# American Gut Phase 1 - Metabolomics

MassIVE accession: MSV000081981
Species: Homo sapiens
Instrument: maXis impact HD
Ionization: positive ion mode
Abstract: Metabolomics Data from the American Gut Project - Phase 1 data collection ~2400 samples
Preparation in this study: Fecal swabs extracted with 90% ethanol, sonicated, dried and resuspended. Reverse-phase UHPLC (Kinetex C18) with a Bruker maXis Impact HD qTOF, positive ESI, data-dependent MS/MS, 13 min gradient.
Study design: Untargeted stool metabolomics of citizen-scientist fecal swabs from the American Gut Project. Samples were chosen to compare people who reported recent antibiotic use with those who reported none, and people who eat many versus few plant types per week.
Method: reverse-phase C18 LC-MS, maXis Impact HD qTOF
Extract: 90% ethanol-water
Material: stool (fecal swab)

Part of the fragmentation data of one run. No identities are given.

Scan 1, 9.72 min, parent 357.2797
109.101 0.22
118.974 0.24
123.118 0.29
133.085 0.22
135.115 0.39
145.095 0.30
147.114 0.54
161.134 0.29
164.125 0.30
178.169 0.22
183.118 0.27
208.913 0.29
215.175 0.27
221.155 0.40
247.170 0.28
275.205 0.28
283.171 0.24
338.346 0.61
350.267 0.23
355.175 0.31
355.241 1.00
355.279 0.79

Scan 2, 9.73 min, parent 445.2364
85.068 0.06
137.096 0.04
149.022 0.04
178.020 0.03
194.120 0.04
226.045 0.03
273.261 0.03
283.260 0.03
357.189 0.02
386.371 0.03
399.203 0.03
399.234 0.16
400.232 0.04
427.338 0.04
443.295 0.23
443.335 0.14
443.436 0.02
445.241 1.00

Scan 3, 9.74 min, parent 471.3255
115.069 0.05
135.081 0.06
140.901 0.04
184.888 0.04
188.896 0.07
190.125 0.05
241.084 0.09
251.059 0.04
307.000 0.04
391.305 0.04
426.521 0.04
427.257 0.03
427.291 0.06
450.878 0.04
466.324 0.05
468.180 0.04
468.535 0.03
469.188 0.03
469.273 0.06
469.309 0.08
471.328 1.00

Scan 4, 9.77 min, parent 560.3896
87.035 0.16
102.047 0.15
124.079 0.20
168.070 0.18
201.093 0.24
307.018 0.15
373.380 0.17
393.231 0.18
457.272 0.17
515.307 0.30
515.345 0.18
517.334 0.17
519.770 0.18
525.458 0.22
539.454 0.20
539.506 0.18
557.254 0.18
557.376 0.34
557.512 0.22
558.247 0.16
558.366 0.16
560.391 1.00

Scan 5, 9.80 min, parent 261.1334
132.032 0.76
138.098 0.68
194.001 0.66
199.128 0.97
216.181 1.00

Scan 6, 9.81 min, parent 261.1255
124.086 0.06
134.999 0.07
230.121 0.07
261.129 1.00

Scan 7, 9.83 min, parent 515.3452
167.141 0.03
178.097 0.05
224.119 0.04
228.230 0.04
277.131 0.04
280.100 0.05
287.991 0.04
290.822 0.04
304.981 0.05
305.246 0.07
379.299 0.04
392.785 0.06
456.996 0.04
457.194 0.05
470.371 0.05
476.917 0.04
486.070 0.04
512.357 0.04
512.525 0.07
513.109 0.04
513.509 0.06
515.353 1.00

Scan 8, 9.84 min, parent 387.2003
93.069 0.04
161.019 0.04
187.127 0.05
255.184 0.04
283.143 0.04
318.992 0.04
322.214 0.05
341.192 0.16
342.199 0.04
384.947 0.04
385.257 0.28
385.391 0.04
387.199 1.00

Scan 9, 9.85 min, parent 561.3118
90.977 0.11
93.067 0.07
95.087 0.08
145.099 0.06
165.127 0.07
188.148 0.07
203.190 0.09
279.236 0.11
282.278 0.15
284.296 0.04
293.154 0.04
310.309 0.05
378.189 0.05
422.021 0.06
438.017 0.05
515.310 0.12
516.319 0.12
517.201 0.05
559.381 1.00
559.451 0.05
559.516 0.38
559.805 0.06

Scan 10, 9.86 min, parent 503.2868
117.067 0.05
132.099 0.06
176.064 0.05
205.131 0.06
325.160 0.05
357.186 0.04
360.792 0.06
410.272 0.04
411.271 0.11
438.219 0.05
439.217 0.05
449.956 0.07
457.281 0.24
458.270 0.07
459.280 0.06
460.244 0.07
500.334 0.05
500.993 0.05
501.341 0.16
501.376 0.19
501.492 0.07
503.281 1.00

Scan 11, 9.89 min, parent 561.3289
139.074 0.06
203.129 0.05
219.181 0.05
222.217 0.06
265.758 0.05
282.274 0.14
308.311 0.11
330.838 0.04
355.248 0.04
381.297 0.04
399.232 0.05
457.505 0.04
473.270 0.05
479.327 0.04
499.377 0.06
513.350 0.05
515.309 0.10
525.049 0.04
559.279 0.07
559.376 1.00
559.504 0.18
561.326 0.96

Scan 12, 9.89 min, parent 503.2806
119.083 0.06
206.093 0.05
257.003 0.05
308.336 0.06
312.755 0.03
399.230 0.07
402.249 0.03
436.977 0.05
457.285 0.11
458.276 0.07
459.285 0.04
491.147 0.06
500.361 0.04
500.426 0.04
500.672 0.03
501.189 0.03
501.307 0.07
501.343 0.09
501.519 0.04
503.282 1.00

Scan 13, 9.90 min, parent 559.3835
80.949 0.04
145.082 0.09
162.997 0.08
190.902 0.05
193.167 0.06
196.103 0.06
226.921 0.05
264.179 0.06
312.181 0.05
320.233 0.05
321.147 0.04
343.294 0.05
375.239 0.05
401.215 0.06
457.283 0.05
515.319 0.10
516.325 0.04
518.976 0.05
556.448 0.06
557.368 0.10
557.513 0.05
559.378 1.00

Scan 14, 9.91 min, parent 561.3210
107.091 0.05
135.105 0.04
282.279 0.08
285.984 0.06
312.964 0.04
323.138 0.08
330.835 0.05
390.976 0.05
391.993 0.06
396.898 0.05
407.295 0.05
479.331 0.10
513.391 0.07
514.359 0.04
515.321 0.06
516.352 0.07
518.932 0.05
537.101 0.04
547.337 0.04
559.380 1.00
559.507 0.23
561.318 0.75

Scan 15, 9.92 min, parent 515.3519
121.066 0.04
180.110 0.03
253.266 0.04
256.258 0.06
264.271 0.05
274.278 0.03
283.264 0.08
317.121 0.03
353.178 0.03
411.275 0.03
416.259 0.04
457.278 0.05
458.291 0.03
469.312 0.06
472.334 0.04
499.292 0.03
512.510 0.03
513.334 0.04
513.369 0.03
515.356 1.00

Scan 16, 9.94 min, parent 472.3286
98.982 0.10
135.115 0.17
186.088 0.18
198.998 0.10
223.050 0.13
351.078 0.12
356.248 0.10
409.200 0.13
425.293 0.08
430.342 0.16
430.401 0.08
453.330 0.13
459.286 0.19
469.360 0.12
470.346 0.10
470.481 0.08
472.331 1.00

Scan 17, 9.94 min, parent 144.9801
121.966 1.00
131.960 0.31
132.963 0.03
144.983 0.11

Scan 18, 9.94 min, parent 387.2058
80.942 0.07
104.916 0.13
142.155 0.08
216.928 0.09
218.996 0.05
230.899 0.05
283.238 0.05
319.172 0.06
319.219 0.07
339.345 0.08
341.157 0.05
341.193 0.30
385.258 0.57
387.201 1.00

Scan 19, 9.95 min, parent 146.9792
106.901 0.05
123.941 0.07
123.963 1.00
124.962 0.06
131.961 0.07
133.958 0.24
146.982 0.15

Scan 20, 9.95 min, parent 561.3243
87.041 0.05
89.063 0.04
133.088 0.06
140.045 0.05
158.967 0.04
167.067 0.07
260.154 0.04
264.269 0.14
265.260 0.05
276.269 0.04
283.177 0.06
310.313 0.06
311.308 0.04
439.058 0.06
478.453 0.05
503.304 0.07
515.323 0.13
546.516 0.06
559.385 1.00
559.518 0.38
559.824 0.04
561.323 0.97

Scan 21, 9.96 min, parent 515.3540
231.965 0.03
253.130 0.05
256.264 0.05
263.170 0.04
279.174 0.04
339.330 0.03
349.987 0.05
427.383 0.04
443.333 0.05
469.307 0.05
470.255 0.03
473.291 0.04
497.168 0.05
512.398 0.04
512.504 0.08
515.357 1.00

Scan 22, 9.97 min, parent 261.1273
90.980 0.05
147.076 0.07
244.197 0.07
261.129 1.00

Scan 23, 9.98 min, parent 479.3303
89.060 0.05
98.985 0.10
118.087 0.08
124.938 0.16
149.130 0.08
311.136 0.10
311.295 0.07
336.255 0.06
343.226 0.09
411.256 0.05
421.168 0.06
435.347 0.06
439.327 0.08
476.987 0.05
477.175 0.08
477.271 0.06
477.305 0.06
479.326 1.00

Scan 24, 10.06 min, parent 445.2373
93.073 0.04
115.073 0.06
117.956 0.05
189.092 0.04
206.889 0.04
210.088 0.04
216.921 0.07
263.200 0.04
271.155 0.05
321.160 0.04
373.367 0.03
399.233 0.08
400.269 0.06
401.230 0.04
429.090 0.04
442.352 0.04
443.179 0.04
443.250 0.06
443.294 0.24
443.340 0.17
443.500 0.06
445.241 1.00

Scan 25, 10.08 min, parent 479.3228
98.981 0.19
133.085 0.04
242.281 0.08
247.032 0.07
308.811 0.05
314.978 0.04
335.218 0.05
398.999 0.04
401.235 0.07
407.175 0.04
421.266 0.05
477.273 0.04
479.327 1.00

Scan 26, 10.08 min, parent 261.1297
90.976 0.12
139.914 0.07
184.106 0.06
197.975 0.07
244.195 0.08
261.130 1.00

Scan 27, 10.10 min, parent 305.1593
119.085 0.42
135.001 0.31
157.118 0.25
169.119 0.53
184.874 0.26
244.927 0.25
246.993 0.30
260.878 0.29
281.899 0.40
302.936 0.34
303.139 1.00
303.300 0.21

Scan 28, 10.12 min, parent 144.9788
117.957 0.02
121.966 1.00
123.964 0.05
131.961 0.27
144.980 0.35

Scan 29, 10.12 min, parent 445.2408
158.968 0.07
162.023 0.05
184.890 0.05
233.173 0.05
326.948 0.07
333.194 0.06
341.194 0.13
342.204 0.13
357.190 0.10
383.820 0.04
399.231 0.19
400.254 0.11
426.301 0.03
442.316 0.04
443.293 0.20
443.328 0.32
443.446 0.04
445.243 1.00

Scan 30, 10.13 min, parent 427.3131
90.975 0.67
148.926 0.44
163.146 0.53
165.085 0.64
171.138 1.00
190.899 0.71
201.128 0.40
287.064 0.69
332.353 0.78
347.976 0.40
371.246 0.56
381.251 0.62
382.255 0.40
384.231 0.58

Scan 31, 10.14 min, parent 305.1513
80.947 0.09
227.122 0.05
303.142 0.20
303.305 0.10
305.156 1.00

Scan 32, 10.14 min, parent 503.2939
87.042 0.41
168.070 0.34
228.988 0.38
263.010 0.43
295.098 0.26
326.794 0.53
339.153 0.29
353.241 0.25
356.388 0.60
370.331 0.29
382.301 0.49
399.236 0.34
400.222 0.35
437.291 0.43
442.993 0.38
457.274 0.66
460.283 0.25
500.351 0.28
500.488 0.51
501.119 0.28
501.344 1.00
501.513 0.34

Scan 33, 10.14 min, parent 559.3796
87.043 0.22
126.076 0.04
140.049 0.05
177.113 0.04
186.124 0.06
289.204 0.05
292.977 0.05
332.227 0.05
351.236 0.05
457.267 0.06
469.294 0.08
477.987 0.04
491.005 0.05
513.002 0.07
515.326 0.12
517.310 0.06
518.997 0.06
541.378 0.06
556.375 0.10
556.431 0.07
557.323 0.05
559.386 1.00

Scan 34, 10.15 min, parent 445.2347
80.950 0.39
117.088 0.17
135.118 0.22
165.093 0.19
172.792 0.12
218.902 0.16
275.129 0.16
276.931 0.14
277.093 0.15
339.310 0.14
341.193 0.44
342.195 0.11
363.162 0.11
374.997 0.14
386.977 0.17
387.242 0.19
392.372 0.15
399.236 0.26
442.868 0.18
443.205 0.14
443.298 1.00
443.335 0.77

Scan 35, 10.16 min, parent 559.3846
99.082 0.03
107.069 0.03
181.080 0.05
226.052 0.03
234.181 0.03
243.929 0.03
259.140 0.03
291.193 0.03
342.771 0.04
377.256 0.03
380.974 0.03
391.173 0.04
457.276 0.05
497.462 0.05
512.433 0.04
514.377 0.04
515.328 0.12
516.320 0.05
520.436 0.03
557.325 0.04
557.360 0.04
559.385 1.00

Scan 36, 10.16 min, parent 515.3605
101.095 0.03
171.135 0.04
226.886 0.04
283.265 0.03
290.282 0.03
351.104 0.04
359.151 0.04
362.994 0.03
370.240 0.04
377.862 0.03
393.161 0.04
450.323 0.03
454.711 0.03
469.315 0.04
481.849 0.04
512.341 0.03
512.388 0.04
512.467 0.03
512.505 0.06
513.345 0.04
513.392 0.06
515.353 1.00

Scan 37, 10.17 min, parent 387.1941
210.915 0.05
249.913 0.05
271.306 0.05
283.144 0.07
329.181 0.08
341.195 0.16
359.215 0.04
371.218 0.05
385.250 0.28
385.290 0.21
387.199 1.00

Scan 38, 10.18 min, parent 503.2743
177.016 0.43
215.916 0.42
242.936 0.37
318.951 0.21
333.168 0.51
342.226 0.28
367.210 0.43
399.238 0.54
416.224 0.24
437.181 0.55
437.220 0.38
457.272 0.54
458.287 0.24
463.970 0.29
472.268 0.32
483.453 0.21
500.354 0.22
500.428 0.22
501.275 0.72
501.320 0.30
501.378 1.00
501.418 0.45

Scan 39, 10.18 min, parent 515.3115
81.068 0.36
182.083 0.20
190.902 0.26
235.122 0.24
256.254 0.92
288.090 0.39
290.832 0.26
311.294 0.25
312.282 0.21
322.964 0.19
346.175 0.20
348.913 0.21
354.976 0.31
379.282 0.51
436.978 0.21
445.249 0.24
455.340 0.35
476.987 0.32
497.286 0.23
512.505 1.00
513.341 0.49
513.376 0.52

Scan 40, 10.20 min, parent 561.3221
131.070 0.07
142.940 0.05
147.080 0.05
282.281 0.04
290.952 0.06
292.300 0.05
310.311 0.05
330.843 0.04
408.166 0.04
411.244 0.04
433.397 0.05
457.289 0.06
488.922 0.04
498.948 0.04
501.380 0.05
512.872 0.06
515.329 0.10
558.231 0.05
558.385 0.05
559.384 1.00
559.515 0.42
561.323 0.94

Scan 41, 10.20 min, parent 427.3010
106.959 0.05
120.988 0.04
134.999 0.04
159.812 0.07
166.093 0.07
171.137 0.03
179.071 0.04
209.004 0.05
226.950 0.04
228.125 0.05
237.113 0.06
260.990 0.04
314.962 0.03
341.091 0.05
381.259 0.10
385.209 0.05
425.203 0.04
427.304 1.00

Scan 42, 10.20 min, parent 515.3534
83.007 0.05
175.008 0.05
188.027 0.09
227.200 0.07
284.160 0.05
374.275 0.06
381.263 0.05
427.266 0.06
433.223 0.05
438.130 0.06
441.205 0.04
444.995 0.04
472.999 0.11
475.012 0.04
477.003 0.05
482.464 0.06
483.012 0.05
512.386 0.05
512.487 0.06
513.314 0.05
513.400 0.06
515.354 1.00

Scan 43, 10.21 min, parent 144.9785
103.949 0.02
121.936 0.02
121.966 1.00
131.960 0.30
133.958 0.03
144.981 0.34

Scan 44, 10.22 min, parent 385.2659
87.043 0.32
142.122 0.22
193.908 0.34
199.010 0.19
216.916 0.49
219.213 0.19
248.988 0.25
253.107 0.24
283.156 0.24
285.227 0.23
318.993 0.21
337.266 0.27
338.336 0.29
341.197 0.59
371.229 0.43
383.210 0.24
383.279 1.00

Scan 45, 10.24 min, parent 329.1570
80.945 0.06
90.975 0.05
133.102 0.08
171.083 0.07
182.191 0.06
205.871 0.07
245.879 0.05
286.956 0.05
286.985 0.06
290.216 0.05
312.332 0.05
313.097 0.06
329.156 1.00

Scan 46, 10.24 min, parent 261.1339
90.964 0.48
116.971 0.80
119.059 0.58
120.900 0.40
167.061 0.53
217.170 1.00

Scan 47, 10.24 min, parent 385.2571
90.979 0.18
93.067 0.19
179.010 0.21
193.093 0.18
216.923 0.12
315.131 0.13
317.128 0.16
338.338 0.22
341.196 0.48
342.985 0.11
357.967 0.11
367.268 0.13
383.007 0.11
383.177 0.09
383.277 1.00
383.328 0.10
385.254 0.95

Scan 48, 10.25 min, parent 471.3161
127.107 0.53
237.167 0.51
269.151 0.42
274.237 0.51
282.974 0.42
312.190 0.84
333.126 0.47
371.200 0.47
400.955 0.42
401.407 0.76
423.333 0.38
429.182 0.44
429.283 0.40
469.320 1.00

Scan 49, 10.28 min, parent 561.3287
83.087 0.04
111.116 0.06
124.085 0.05
158.968 0.04
243.112 0.06
246.235 0.05
282.271 0.04
286.090 0.04
299.162 0.06
311.315 0.07
363.251 0.05
437.193 0.05
457.274 0.04
469.325 0.08
489.205 0.04
493.044 0.05
518.988 0.09
540.527 0.05
558.367 0.07
559.385 1.00
559.522 0.41
561.324 0.95

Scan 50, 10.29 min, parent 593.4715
90.975 0.04
174.951 0.04
180.098 0.05
205.064 0.05
243.115 0.05
298.312 0.04
310.304 0.08
311.303 0.04
333.130 0.05
394.995 0.07
438.858 0.05
467.269 0.05
527.008 0.04
528.990 0.03
532.370 0.06
555.978 0.03
590.359 0.07
591.361 0.16
591.394 0.15
591.585 0.03
593.477 1.00

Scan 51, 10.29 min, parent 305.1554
79.053 0.07
137.132 0.07
303.150 0.10
305.157 1.00

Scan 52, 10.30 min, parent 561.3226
149.130 0.06
158.966 0.06
167.103 0.06
221.011 0.08
223.202 0.05
226.109 0.05
253.147 0.07
255.222 0.06
263.219 0.05
264.236 0.06
282.249 0.07
282.282 0.06
326.879 0.05
413.287 0.05
453.180 0.05
467.515 0.05
515.250 0.06
536.370 0.09
558.315 0.05
559.384 0.98
559.528 0.34
561.327 1.00

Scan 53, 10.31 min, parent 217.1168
90.976 1.00
148.984 0.33
164.081 0.25

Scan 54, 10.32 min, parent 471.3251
87.041 0.03
221.150 0.04
243.949 0.04
254.880 0.02
260.277 0.04
271.102 0.02
352.184 0.03
386.978 0.04
423.048 0.03
423.246 0.03
425.292 0.02
442.012 0.03
450.738 0.05
468.281 0.02
469.314 0.06
471.326 1.00

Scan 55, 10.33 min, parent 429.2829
117.959 0.10
120.985 0.06
121.096 0.04
129.050 0.11
149.130 0.06
158.960 0.06
178.131 0.06
206.122 0.05
215.136 0.05
226.947 0.12
230.239 0.05
240.916 0.08
244.084 0.05
322.969 0.06
336.316 0.06
384.926 0.07
411.178 0.06
413.244 0.07
427.001 0.05
427.192 0.15
427.303 1.00
429.282 0.41

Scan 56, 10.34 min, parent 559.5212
80.944 0.19
87.041 0.15
168.080 0.20
183.143 0.25
273.228 0.16
346.323 0.17
391.971 0.13
411.277 0.13
426.955 0.17
427.273 0.16
443.233 0.16
455.117 0.15
457.327 0.21
464.987 0.15
475.007 0.18
515.317 0.60
556.267 0.13
556.397 0.32
557.288 0.13
557.368 0.27
557.403 0.47
559.518 1.00

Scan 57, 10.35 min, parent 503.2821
95.029 0.04
126.122 0.05
155.958 0.04
176.065 0.04
193.041 0.03
196.834 0.03
213.159 0.04
274.104 0.05
276.950 0.03
311.180 0.03
336.991 0.05
353.217 0.03
364.996 0.04
366.979 0.05
422.963 0.03
436.139 0.03
437.187 0.06
457.257 0.06
457.287 0.03
458.275 0.06
501.311 0.12
503.280 1.00

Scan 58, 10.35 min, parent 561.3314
138.136 0.05
139.072 0.05
184.067 0.05
196.006 0.05
216.920 0.04
227.085 0.05
242.162 0.04
244.913 0.05
245.210 0.07
282.282 0.05
290.967 0.05
435.244 0.05
437.199 0.05
469.329 0.06
473.275 0.06
493.219 0.06
515.321 0.05
516.326 0.13
516.360 0.08
558.462 0.06
559.378 1.00
559.518 0.33

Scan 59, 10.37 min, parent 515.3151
85.102 0.49
90.976 0.66
142.148 0.31
189.083 0.69
257.274 0.40
283.259 0.38
326.334 0.31
327.052 0.49
337.805 0.29
361.240 0.49
369.197 0.34
394.168 0.29
403.170 0.40
445.242 0.35
455.202 0.37
469.302 1.00
476.234 0.29
481.256 0.32
511.825 0.38
513.212 0.29
513.270 0.34
513.510 0.43

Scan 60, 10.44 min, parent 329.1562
158.974 0.07
183.099 0.05
239.886 0.12
253.898 0.07
272.981 0.06
283.158 0.06
292.935 0.05
324.957 0.04
326.717 0.09
327.203 0.06
327.300 0.11
329.156 1.00

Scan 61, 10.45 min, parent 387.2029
168.978 0.03
186.859 0.04
225.948 0.06
240.228 0.06
283.154 0.10
284.151 0.03
299.145 0.03
318.992 0.04
339.351 0.03
341.197 0.22
368.280 0.03
385.219 0.05
385.255 0.18
387.198 1.00

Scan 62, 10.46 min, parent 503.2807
90.976 0.06
99.082 0.03
301.128 0.03
308.970 0.03
313.199 0.02
341.198 0.02
353.220 0.02
360.252 0.02
399.242 0.02
411.284 0.02
412.287 0.02
418.949 0.03
436.984 0.02
457.229 0.02
457.278 0.12
485.342 0.02
500.985 0.02
501.154 0.02
501.239 0.03
501.290 0.03
501.351 0.07
503.281 1.00

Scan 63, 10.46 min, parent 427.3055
90.977 0.04
161.128 0.03
165.094 0.04
166.085 0.03
174.128 0.04
231.978 0.05
256.173 0.03
304.356 0.03
319.295 0.05
425.281 0.03
425.383 0.05
425.452 0.03
427.303 1.00
